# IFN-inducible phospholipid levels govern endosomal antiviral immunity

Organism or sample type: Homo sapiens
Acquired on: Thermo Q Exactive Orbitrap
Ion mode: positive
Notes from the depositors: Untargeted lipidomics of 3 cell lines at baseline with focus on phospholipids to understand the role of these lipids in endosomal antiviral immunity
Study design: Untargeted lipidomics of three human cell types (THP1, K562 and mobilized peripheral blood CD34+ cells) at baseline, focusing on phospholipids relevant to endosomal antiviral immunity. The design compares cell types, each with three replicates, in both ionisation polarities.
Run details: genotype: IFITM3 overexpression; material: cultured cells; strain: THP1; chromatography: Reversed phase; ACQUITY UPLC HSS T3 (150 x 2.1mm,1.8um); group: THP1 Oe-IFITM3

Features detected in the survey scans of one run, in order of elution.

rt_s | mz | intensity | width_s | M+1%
548 | 945.4996 | 5.8e4 | 5 | -
548 | 474.4150 | 5.6e4 | 4 | -
548 | 990.6981 | 5.2e4 | 4 | -
548 | 647.5603 | 5.1e4 | 3 | -
548 | 947.6315 | 4.7e4 | 3 | -
548 | 134.0999 | 3.8e4 | 297 | -
548 | 254.9826 | 2.9e4 | 86 | -
548 | 845.5521 | 2.6e4 | 5 | -
548 | 251.2604 | 2.5e4 | 116 | -
548 | 807.5644 | 2.3e4 | 3 | -
550 | 591.5342 | 4.7e5 | 7 | 41
550 | 712.5267 | 2.1e5 | 10 | 42
550 | 826.5946 | 2.0e5 | 5 | 45
550 | 716.5220 | 1.8e5 | 19 | -
550 | 897.5831 | 7.6e4 | 4 | -
550 | 821.6006 | 6.5e4 | 5 | -
550 | 479.3706 | 5.1e4 | 5 | -
550 | 637.5543 | 4.7e4 | 4 | -
550 | 257.2108 | 4.5e4 | 4 | -
550 | 143.1542 | 2.0e4 | 7 | -
550 | 791.5512 | 8.2e4 | 13 | -
550 | 850.5923 | 7.1e4 | 11 | 51
550 | 439.3780 | 6.6e4 | 5 | -
550 | 441.3939 | 5.0e4 | 7 | -
550 | 127.1270 | 2.8e4 | 15 | -
550 | 220.0277 | 2.6e4 | 58 | -
550 | 143.1261 | 2.3e4 | 39 | -
551 | 894.6052 | 1.8e5 | 10 | 47
551 | 827.6619 | 1.4e5 | 4 | 46
551 | 463.3773 | 9.0e4 | 5 | 27
551 | 834.5244 | 7.8e4 | 18 | 44
551 | 764.5819 | 7.0e4 | 10 | -
551 | 899.5594 | 5.4e4 | 7 | -
551 | 845.4628 | 4.6e4 | 18 | 71
551 | 826.4944 | 3.4e4 | 13 | -
551 | 737.4939 | 3.4e4 | 8 | -
551 | 919.6090 | 3.3e4 | 12 | -
551 | 901.5777 | 2.2e4 | 7 | -
551 | 547.4032 | 2.1e4 | 8 | -
552 | 726.5044 | 1.9e5 | 9 | 46
552 | 617.5500 | 1.6e5 | 9 | 48
552 | 832.5083 | 8.2e4 | 5 | 48
552 | 877.5785 | 7.6e4 | 8 | 41
552 | 844.4625 | 3.9e4 | 14 | -
552 | 485.3590 | 3.7e4 | 12 | -
552 | 341.3970 | 2.4e4 | 10 | -
553 | 860.5402 | 2.5e5 | 8 | 57
553 | 677.5587 | 1.8e5 | 6 | 47
553 | 722.5096 | 1.5e5 | 5 | -
553 | 882.5215 | 3.6e4 | 7 | -
553 | 713.4944 | 2.7e4 | 5 | -
553 | 876.5103 | 2.6e4 | 5 | -
553 | 218.1064 | 2.2e4 | 4 | -
553 | 237.2447 | 2.2e4 | 5 | -
553 | 249.2483 | 2.1e4 | 5 | -
553 | 613.5553 | 3.1e5 | 5 | 44
553 | 708.5543 | 1.9e5 | 5 | 41
553 | 748.5255 | 1.8e5 | 6 | 50
553 | 895.5666 | 1.3e5 | 3 | 55
553 | 242.2840 | 7.7e4 | 38 | -
553 | 279.1478 | 3.5e4 | 70 | -
553 | 894.4797 | 2.8e4 | 5 | 83
553 | 1261.8155 | 2.5e4 | 3 | -
555 | 916.6296 | 1.5e5 | 4 | 66
555 | 812.5879 | 1.2e5 | 18 | -
555 | 849.5828 | 9.9e4 | 8 | -
555 | 921.5816 | 9.1e4 | 4 | 54
555 | 589.5549 | 6.8e4 | 8 | -
555 | 1253.7705 | 4.4e4 | 5 | -
555 | 799.5673 | 2.9e4 | 5 | -
555 | 871.5646 | 2.5e4 | 4 | -
555 | 899.5998 | 3.6e5 | 4 | 59
555 | 792.5525 | 2.7e5 | 8 | -
555 | 639.5705 | 2.6e5 | 5 | 49
555 | 752.5198 | 2.6e5 | 13 | -
555 | 915.5950 | 2.4e5 | 5 | 35
555 | 736.5843 | 2.3e5 | 5 | 44
555 | 937.5778 | 1.5e5 | 5 | 65
555 | 784.5478 | 1.3e5 | 9 | 46
555 | 686.5105 | 1.1e5 | 13 | 51
555 | 746.5083 | 8.6e4 | 5 | -
555 | 632.5598 | 8.2e4 | 3 | -
555 | 160.0167 | 6.3e4 | 102 | -
555 | 674.5111 | 6.2e4 | 12 | -
555 | 794.5628 | 5.9e4 | 4 | -
555 | 721.5846 | 5.8e4 | 5 | -
555 | 131.1545 | 3.9e4 | 277 | -
555 | 262.1499 | 2.7e4 | 54 | -
555 | 127.1272 | 2.7e4 | 20 | -
555 | 797.5515 | 2.4e4 | 9 | -
555 | 226.0227 | 2.1e4 | 13 | -
556 | 750.5743 | 2.2e5 | 5 | 43
556 | 777.5474 | 1.7e5 | 5 | -
556 | 828.6100 | 1.4e5 | 5 | 47
556 | 747.6115 | 8.5e4 | 4 | -
556 | 727.5740 | 7.4e4 | 7 | 43
556 | 717.5257 | 7.1e4 | 21 | -
556 | 760.5490 | 5.6e4 | 6 | -
556 | 888.6203 | 5.3e4 | 8 | -
556 | 1065.7030 | 5.1e4 | 4 | -
